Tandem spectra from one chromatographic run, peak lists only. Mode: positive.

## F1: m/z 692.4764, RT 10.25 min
Ion m/z	rel_int
89.061	5
117.092	1
133.087	7
144.078	4
166.092	4
177.114	5
178.119	1
188.105	2
199.098	1
210.120	1
221.141	1
254.145	1
283.176	1
333.187	1
377.217	1
421.243	1
507.271	1
657.374	1
690.500	1
692.475	100

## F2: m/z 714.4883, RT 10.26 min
Ion m/z	rel_int
89.062	4
108.089	1
133.086	7
134.091	1
144.079	7
166.090	5
177.113	3
188.105	2
210.118	2
221.136	2
377.216	1
419.238	1
611.338	1
670.427	1
670.475	2
712.012	1
712.530	1
714.487	100

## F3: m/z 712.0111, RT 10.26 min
Ion m/z	rel_int
73.065	15
89.061	43
108.087	14
133.088	100
144.077	24
166.089	25
177.114	64
188.101	16
210.116	12
221.139	12
232.128	13
264.279	12
365.134	26
366.147	27
377.224	12
386.802	12
421.241	14
648.442	17
670.466	34
670.975	21
671.470	16
687.438	12
688.421	12
708.501	20
709.515	17

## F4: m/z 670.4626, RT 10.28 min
Ion m/z	rel_int
89.062	4
133.087	6
144.079	5
166.092	3
177.113	4
188.105	2
210.118	1
221.140	1
333.189	1
377.215	1
421.244	2
465.268	1
613.351	1
657.368	1
670.461	100

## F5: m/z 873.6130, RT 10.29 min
Ion m/z	rel_int
99.081	3
115.077	2
117.092	6
157.106	3
157.124	3
175.134	5
186.126	4
215.147	2
233.176	3
244.167	2
331.215	2
389.253	5
447.296	7
448.299	2
505.339	6
506.340	2
563.381	7
564.384	2
621.422	7
622.423	2
679.464	5
680.469	2
737.508	6
738.512	2
795.550	4
796.553	2
853.592	3
873.612	100

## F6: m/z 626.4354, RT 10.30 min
Ion m/z	rel_int
85.103	1
89.061	4
133.087	5
144.078	4
166.092	3
177.114	3
188.105	1
210.117	1
221.140	1
333.191	1
377.218	1
421.245	1
478.994	1
541.011	2
559.021	1
569.317	1
613.346	2
614.353	1
622.034	1
623.036	17
624.039	4
626.436	100

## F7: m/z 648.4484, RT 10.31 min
Ion m/z	rel_int
89.061	3
133.087	7
134.092	1
144.078	5
166.092	5
177.113	4
188.105	2
210.117	1
221.140	1
264.268	1
283.176	1
333.186	1
337.107	7
338.110	1
377.218	1
419.228	1
421.250	1
613.343	2
645.467	1
648.449	100

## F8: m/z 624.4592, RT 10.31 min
Ion m/z	rel_int
133.087	4
477.992	4
540.009	11
558.020	4
622.034	100

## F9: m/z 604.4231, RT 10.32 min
Ion m/z	rel_int
89.061	3
133.087	5
144.078	3
166.092	3
177.113	3
188.106	1
210.119	1
221.140	1
333.191	1
377.220	1
421.244	1
525.290	1
569.318	1
604.422	100

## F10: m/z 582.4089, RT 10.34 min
Ion m/z	rel_int
89.061	3
117.091	1
133.087	4
144.078	3
166.091	2
177.114	3
188.105	1
210.119	1
221.140	1
377.217	1
421.244	1
525.291	1
569.320	2
570.320	1
582.409	100

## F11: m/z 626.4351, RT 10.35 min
Ion m/z	rel_int
541.013	10
559.025	3
623.037	100
624.038	23
626.434	30

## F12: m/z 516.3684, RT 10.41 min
Ion m/z	rel_int
89.061	4
133.087	5
134.090	1
144.079	3
166.090	1
177.115	3
221.140	1
333.188	1
421.244	1
437.235	1
481.264	3
482.265	1
516.368	100

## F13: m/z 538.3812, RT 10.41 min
Ion m/z	rel_int
89.060	4
133.086	6
144.079	4
177.113	5
282.280	5
309.819	2
318.794	3
319.795	2
333.185	2
336.804	8
337.810	3
343.821	2
354.817	5
363.797	3
381.804	8
382.807	2
397.794	2
399.814	2
408.794	3
415.808	2
426.800	6
427.801	2
444.805	2
471.798	4
481.268	2
489.809	5
525.292	3
538.381	100

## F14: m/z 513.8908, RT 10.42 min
Ion m/z	rel_int
89.062	100
133.088	78
133.973	21
144.079	47
177.114	45
318.797	36
337.808	23
343.837	30
354.817	30
363.788	31
381.801	36
426.799	55
437.239	40
481.262	64
482.262	26

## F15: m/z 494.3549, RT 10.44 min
Ion m/z	rel_int
133.087	6
208.882	8
226.890	7
308.807	6
309.821	9
318.793	23
325.811	6
334.808	10
336.805	30
337.812	8
354.817	18
355.812	6
363.790	6
379.807	8
381.803	31
399.813	6
426.804	21
444.808	7
471.802	9
481.270	10
494.355	100

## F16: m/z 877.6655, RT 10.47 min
Ion m/z	rel_int
87.046	1
108.087	1
115.076	1
117.092	1
133.086	2
175.134	1
177.113	1
233.177	1
857.686	1
873.606	1
873.708	1
874.111	2
874.618	2
874.721	1
877.667	100

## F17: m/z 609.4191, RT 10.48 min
Ion m/z	rel_int
115.077	2
117.092	3
155.079	2
174.073	6
175.134	2
203.093	5
209.031	2
232.116	6
233.112	3
249.064	4
261.139	2
313.200	2
365.151	2
371.238	3
380.245	3
389.253	7
409.269	3
409.775	3
423.196	3
447.295	9
467.313	4
481.232	2
496.337	2
505.338	6
506.337	2
563.378	6
597.325	2
609.418	100

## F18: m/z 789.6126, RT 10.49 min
Ion m/z	rel_int
89.061	1
133.087	1
786.666	1
789.613	100

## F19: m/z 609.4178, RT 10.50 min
Ion m/z	rel_int
117.091	2
157.121	2
174.073	5
203.094	3
232.116	4
233.178	2
249.063	3
261.140	2
290.160	2
307.106	2
313.201	2
331.211	2
371.243	2
380.248	3
389.254	6
390.260	2
409.271	3
409.773	2
438.290	3
438.792	1
447.295	6
467.312	3
467.816	2
496.337	2
505.338	5
539.273	2
563.379	4
609.419	100

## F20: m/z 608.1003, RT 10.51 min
Ion m/z	rel_int
117.092	49
155.080	32
157.120	22
174.072	46
175.135	30
203.093	36
232.116	55
249.064	31
261.136	23
313.201	31
331.210	30
380.250	44
389.255	100
409.268	56
409.772	22
438.290	37
445.282	23
447.294	88
448.298	24
467.313	57
496.335	30
496.831	32
505.337	75
525.357	29
525.858	22
554.375	23
563.376	68
564.383	28

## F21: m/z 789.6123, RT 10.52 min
Ion m/z	rel_int
89.062	1
133.088	1
789.612	100

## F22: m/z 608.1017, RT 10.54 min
Ion m/z	rel_int
99.081	26
117.092	43
157.104	25
174.073	40
175.135	44
186.127	41
203.093	28
232.114	36
261.134	23
313.198	25
331.213	30
342.221	20
351.229	24
371.244	27
380.247	28
380.751	18
389.251	70
409.269	39
409.778	28
438.295	30
447.295	100
467.314	42
496.330	19
505.337	81
506.344	26
525.355	23
563.383	62
564.377	21

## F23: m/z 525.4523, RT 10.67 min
Ion m/z	rel_int
507.415	3
522.601	18
523.603	9
525.451	100

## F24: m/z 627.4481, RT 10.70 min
Ion m/z	rel_int
115.076	22
117.092	43
157.105	18
175.133	31
186.126	20
232.116	19
233.176	17
313.201	31
317.177	18
331.214	27
371.243	21
380.249	33
389.253	61
409.271	34
409.770	36
438.291	56
438.794	20
447.295	75
448.294	20
467.315	29
496.335	34
503.321	17
505.336	66
563.380	48
621.422	53
622.426	32
624.038	100
625.041	18

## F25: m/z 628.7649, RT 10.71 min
Ion m/z	rel_int
117.092	6
157.103	3
174.074	4
175.134	3
186.125	2
232.116	3
233.176	3
313.200	3
331.212	3
351.226	2
371.243	2
380.250	3
389.253	7
409.270	5
438.289	4
438.792	2
447.296	9
467.310	4
467.814	3
496.336	3
505.336	6
506.340	2
525.356	3
563.381	7
564.386	2
621.419	6
622.428	3
628.766	100

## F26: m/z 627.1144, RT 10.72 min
Ion m/z	rel_int
115.076	18
117.092	39
175.133	18
232.116	21
233.175	17
313.201	27
331.212	24
351.228	22
371.244	19
380.250	44
389.253	76
409.270	39
409.770	19
438.295	46
438.795	19
447.295	81
448.301	19
467.311	33
467.815	18
496.332	26
496.840	19
505.337	55
525.356	17
525.858	16
563.378	50
564.387	16
621.425	70
624.039	100

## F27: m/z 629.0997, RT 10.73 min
Ion m/z	rel_int
117.092	5
174.073	2
175.134	3
186.124	2
203.095	3
232.116	2
233.176	2
249.062	2
313.199	2
331.210	3
351.228	2
371.243	3
380.248	4
389.254	6
409.271	4
409.774	2
438.292	4
438.790	2
447.295	9
448.299	2
467.311	5
496.333	4
505.337	7
525.355	2
563.379	5
621.420	6
622.428	3
629.100	100

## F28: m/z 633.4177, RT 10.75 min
Ion m/z	rel_int
117.093	17
174.072	62
175.071	30
203.093	46
204.092	21
209.033	32
232.115	36
233.114	19
247.052	24
249.064	33
251.059	18
261.135	21
290.159	21
305.093	22
307.103	36
365.146	30
423.188	21
447.295	21
481.234	17
505.338	33
539.275	32
563.383	29
597.317	26
621.422	42
622.426	20
629.770	100
630.104	72
630.437	32

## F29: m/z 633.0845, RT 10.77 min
Ion m/z	rel_int
117.091	9
174.073	19
203.094	20
207.019	7
209.032	13
232.115	16
247.049	11
249.064	17
251.060	7
261.139	7
305.093	7
307.106	13
347.139	7
365.147	13
389.254	6
423.191	12
447.297	11
481.231	7
505.338	11
539.275	10
563.380	14
597.318	8
621.422	16
629.102	13
629.433	82
629.769	100
630.103	43
630.435	16

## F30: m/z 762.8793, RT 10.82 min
Ion m/z	rel_int
108.087	32
115.077	42
117.091	91
157.123	56
175.134	100
186.123	38
233.175	41
244.167	32
313.199	32
380.248	41
389.253	51
409.272	59
438.289	88
438.797	43
447.298	75
467.310	83
467.815	51
496.335	50
496.828	38
505.339	79
525.354	77
554.374	49
554.878	34
563.377	65
583.396	44
621.420	61
679.464	65
737.508	67

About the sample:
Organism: Homo sapiens
Mass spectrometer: maXis
Study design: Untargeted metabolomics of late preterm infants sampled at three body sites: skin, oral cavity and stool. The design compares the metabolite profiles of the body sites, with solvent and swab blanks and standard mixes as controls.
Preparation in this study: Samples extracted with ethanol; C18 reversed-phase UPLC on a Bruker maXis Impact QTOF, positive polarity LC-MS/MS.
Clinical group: healthy late preterm infant
Method: C18 RP-UPLC maXis Impact positive mode
Material: oral cavity swab
MassIVE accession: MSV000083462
